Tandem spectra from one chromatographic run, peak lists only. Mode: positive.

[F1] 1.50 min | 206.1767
mz: 186.901; 178.084; 148.960; 185.960; 106.053; 177.179; 161.961; 144.959; 183.927
Abund: 100; 39; 21; 15; 13; 11; 10; 7; 4

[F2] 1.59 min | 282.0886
mz: 180.043; 247.199; 265.203; 263.249; 245.221; 109.097; 121.043; 137.119; 128.079; 262.079; 246.150; 163.099; 153.170; 110.992; 252.223; 149.119; 177.078; 111.150
Abund: 100; 88; 77; 39; 25; 24; 22; 17; 15; 13; 13; 12; 11; 11; 10; 10; 10; 9

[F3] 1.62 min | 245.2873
mz: 183.051; 217.022; 120.071; 186.140; 227.078; 215.054; 135.033; 161.025; 187.044; 130.960; 199.959; 209.124; 175.209; 121.053; 228.160; 227.895; 180.991; 199.121
Abund: 100; 87; 68; 64; 41; 40; 39; 36; 33; 29; 25; 24; 22; 21; 15; 14; 14; 13

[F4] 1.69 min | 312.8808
mz: 293.091; 222.074; 237.143; 296.016; 109.098; 297.088; 252.977; 298.025; 237.929; 254.012; 279.807; 295.121; 257.254; 111.110; 189.084; 250.981; 132.979; 310.987
Abund: 100; 97; 93; 84; 72; 66; 63; 55; 53; 51; 48; 44; 42; 41; 41; 40; 37; 36

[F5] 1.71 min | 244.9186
mz: 217.030; 120.091; 183.003; 210.936; 226.055; 199.241; 135.050; 200.897; 228.102; 165.179; 215.216; 187.213; 186.959; 233.991; 170.928; 241.938; 200.022; 212.022
Abund: 100; 86; 57; 42; 26; 21; 19; 17; 16; 16; 15; 15; 12; 11; 10; 10; 10; 10

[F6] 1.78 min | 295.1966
mz: 277.103; 275.129; 251.017; 148.022; 136.960; 259.960; 233.022; 259.058; 277.984; 180.206; 194.991; 278.304; 276.024; 245.147; 179.068; 216.835; 167.042; 281.897
Abund: 100; 37; 27; 13; 13; 12; 11; 10; 10; 9; 9; 8; 8; 8; 8; 7; 7; 7

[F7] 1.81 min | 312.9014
mz: 294.267; 277.090; 222.039; 284.970; 250.982; 257.287; 219.138; 163.104; 237.960; 151.086; 236.084; 107.133; 124.053; 145.025; 283.938; 258.203; 293.065; 251.986
Abund: 100; 96; 81; 79; 73; 71; 70; 66; 61; 60; 59; 58; 57; 56; 55; 50; 50; 45

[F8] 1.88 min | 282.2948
mz: 265.170; 247.204; 248.221; 263.180; 180.038; 109.123; 177.106; 245.174; 149.108; 163.044; 225.136; 121.146; 273.022; 266.181; 180.915; 133.093; 264.123; 262.838
Abund: 100; 98; 48; 47; 33; 27; 26; 24; 24; 23; 17; 17; 14; 14; 14; 14; 13; 13

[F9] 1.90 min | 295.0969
mz: 277.059; 274.940; 276.032; 278.101; 261.966; 163.000; 282.178; 181.039; 155.053; 262.741; 178.989; 121.093; 113.990; 275.173; 115.107; 143.897; 260.022; 225.053
Abund: 100; 77; 39; 28; 25; 25; 23; 20; 18; 16; 15; 15; 15; 14; 14; 14; 13; 13

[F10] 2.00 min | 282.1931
mz: 247.220; 265.172; 179.987; 263.155; 262.121; 163.104; 135.119; 245.005; 149.145; 248.143; 220.004; 182.118; 153.006; 128.126; 266.118; 110.083; 133.031; 251.168
Abund: 100; 89; 72; 27; 23; 22; 21; 19; 19; 16; 16; 14; 14; 12; 11; 11; 9; 9

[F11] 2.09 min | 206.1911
mz: 186.921; 189.068; 177.209; 203.241; 120.960; 131.989; 115.045; 191.051
Abund: 100; 28; 10; 9; 5; 4; 3; 3

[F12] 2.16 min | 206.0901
mz: 186.915; 188.054; 185.866; 165.022; 113.928; 189.178; 114.952; 147.048; 184.989; 150.986
Abund: 100; 17; 13; 12; 11; 9; 6; 5; 4; 2

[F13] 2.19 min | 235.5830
mz: 175.023; 159.020; 133.160; 189.118; 190.988; 217.197; 174.168; 206.992; 179.103; 223.786; 141.000; 203.066; 139.022; 137.960; 233.780; 193.001; 216.957; 176.128
Abund: 100; 93; 80; 79; 61; 59; 57; 52; 49; 41; 39; 36; 32; 30; 29; 27; 27; 26

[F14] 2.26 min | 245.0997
mz: 183.024; 217.074; 120.098; 186.209; 131.096; 226.887; 203.082; 153.987; 214.956; 225.154; 226.063; 126.982; 211.013; 181.093; 174.115; 223.178; 200.015; 169.166
Abund: 100; 93; 61; 57; 46; 32; 27; 23; 22; 21; 20; 20; 20; 20; 19; 18; 17; 16

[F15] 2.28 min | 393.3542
mz: 268.201; 269.092; 267.111; 335.191; 375.005; 201.081; 349.103; 211.112; 374.148; 251.127; 361.116; 319.959; 181.129; 150.046; 223.173; 344.015; 381.902; 270.172
Abund: 100; 27; 25; 21; 20; 18; 18; 17; 13; 12; 12; 11; 11; 10; 10; 10; 10; 9

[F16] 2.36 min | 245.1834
mz: 120.019; 217.140; 183.042; 211.025; 186.151; 227.078; 187.225; 225.093; 197.992; 212.036; 146.081; 115.928; 215.089; 127.018; 201.085; 135.956; 168.918; 145.083
Abund: 100; 74; 73; 65; 45; 23; 22; 22; 18; 16; 16; 14; 14; 14; 13; 13; 12; 11

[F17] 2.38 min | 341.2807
mz: 282.231; 312.119; 322.336; 321.150; 265.229; 229.928; 323.019; 324.203; 283.132; 323.228; 277.022; 322.062; 336.125; 332.397; 314.116; 312.764; 326.167; 295.215
Abund: 100; 66; 40; 38; 37; 35; 35; 34; 33; 32; 31; 27; 26; 26; 25; 24; 23; 21

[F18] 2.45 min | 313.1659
mz: 295.162; 257.203; 109.064; 294.070; 293.083; 203.114; 253.984; 297.171; 228.991; 298.197; 136.963; 237.089; 135.141; 103.120; 250.897; 123.113; 150.902; 288.928
Abund: 100; 39; 35; 32; 22; 22; 22; 21; 20; 18; 17; 17; 17; 17; 16; 16; 16; 16

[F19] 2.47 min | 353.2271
mz: 334.989; 316.979; 335.993; 334.062; 335.286; 336.236; 332.135; 318.077; 333.029; 351.429; 266.959; 292.681; 227.085; 337.958; 237.990; 330.828; 328.881; 134.959
Abund: 100; 26; 12; 6; 2; 2; 2; 2; 2; 1; 1; 1; 1; 1; 1; 1; 1; 1

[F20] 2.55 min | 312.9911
mz: 295.142; 277.214; 120.084; 255.074; 251.935; 296.212; 257.080; 103.132; 253.943; 237.263; 133.053; 232.994; 239.099; 144.009; 151.084; 294.144; 172.129; 297.991
Abund: 100; 91; 77; 71; 71; 68; 68; 65; 62; 55; 55; 51; 50; 45; 44; 42; 41; 40

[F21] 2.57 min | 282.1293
mz: 247.201; 265.239; 180.015; 263.151; 245.217; 264.053; 135.093; 149.111; 163.151; 109.089; 123.085; 121.020; 153.062; 208.123; 212.148; 169.986; 137.089; 177.124
Abund: 100; 76; 46; 29; 16; 15; 13; 13; 13; 11; 10; 9; 9; 8; 7; 7; 7; 7

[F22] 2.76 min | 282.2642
mz: 247.203; 265.214; 208.085; 266.249; 248.139; 180.067; 135.153; 263.167; 264.170; 168.150; 245.213; 221.140; 139.129; 171.137; 153.049; 259.746; 123.121; 191.131
Abund: 100; 85; 20; 18; 17; 17; 17; 15; 14; 12; 12; 11; 10; 10; 9; 9; 9; 8

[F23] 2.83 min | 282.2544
mz: 247.239; 265.217; 180.025; 263.168; 264.240; 135.103; 163.110; 149.054; 177.087; 248.226; 208.003; 245.171; 146.930; 180.955; 191.073; 171.064; 244.889; 230.085
Abund: 100; 89; 37; 24; 20; 17; 16; 16; 14; 12; 10; 9; 8; 7; 7; 6; 6; 6

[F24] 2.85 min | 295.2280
mz: 276.996; 275.168; 258.899; 277.193; 278.959; 292.990; 165.126; 109.147; 187.116; 259.924; 270.709; 181.044; 263.772; 275.969; 154.053; 183.084; 235.955; 159.053
Abund: 100; 51; 32; 24; 21; 20; 17; 16; 15; 15; 15; 14; 13; 12; 11; 11; 10; 10

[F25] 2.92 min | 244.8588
mz: 183.014; 217.054; 120.023; 186.177; 135.023; 164.946; 136.959; 144.017; 183.935; 160.936; 196.980; 212.002; 226.070; 200.080; 131.062; 154.084; 141.959; 242.962
Abund: 100; 91; 59; 28; 20; 18; 13; 13; 12; 12; 11; 11; 10; 10; 9; 9; 9; 8

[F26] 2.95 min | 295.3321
mz: 277.067; 276.091; 250.869; 276.811; 267.779; 279.269; 136.980; 277.229; 171.086; 254.022; 210.990; 133.154; 273.215; 241.022; 190.147; 258.113; 235.944; 279.966
Abund: 100; 29; 22; 20; 20; 17; 15; 15; 15; 11; 11; 11; 11; 10; 10; 9; 9; 8

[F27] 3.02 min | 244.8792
mz: 183.006; 120.022; 217.026; 215.096; 186.141; 201.914; 184.025; 199.967; 130.932; 135.057; 227.165; 232.866; 226.092; 172.078; 172.932; 109.082; 190.022; 112.959
Abund: 100; 98; 52; 37; 25; 24; 21; 21; 14; 13; 11; 10; 9; 9; 9; 8; 7; 7

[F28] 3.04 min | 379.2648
mz: 268.016; 252.167; 361.279; 334.118; 195.026; 362.101; 361.087; 334.362; 156.988; 253.072; 156.053; 269.210; 277.124; 335.133; 234.178; 211.168; 184.959; 377.331
Abund: 100; 77; 73; 62; 55; 48; 45; 43; 43; 42; 41; 38; 37; 35; 34; 33; 33; 32

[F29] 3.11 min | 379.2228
mz: 334.173; 293.129; 351.313; 362.112; 157.025; 361.048; 342.995; 332.205; 360.168; 306.991; 195.118; 225.012; 354.398; 295.116; 239.136; 361.246; 192.022; 355.803
Abund: 100; 98; 57; 50; 49; 43; 41; 38; 38; 30; 28; 25; 24; 24; 23; 21; 20; 19

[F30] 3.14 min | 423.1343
mz: 254.863; 362.047; 405.251; 224.943; 404.267; 358.947; 239.114; 356.085; 378.054; 308.832; 328.093; 396.334; 379.124; 381.851; 198.928; 385.210; 362.877; 356.993
Abund: 100; 68; 60; 48; 44; 43; 35; 34; 32; 32; 28; 27; 27; 26; 25; 25; 25; 24

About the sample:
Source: Fungi
Mass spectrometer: amaZon X
Preparation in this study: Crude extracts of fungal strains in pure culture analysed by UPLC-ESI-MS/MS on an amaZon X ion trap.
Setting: root endosphere isolate
Method: UPLC-ESI-MS/MS, amaZon X
Material: crude extract of pure fungal culture
Study: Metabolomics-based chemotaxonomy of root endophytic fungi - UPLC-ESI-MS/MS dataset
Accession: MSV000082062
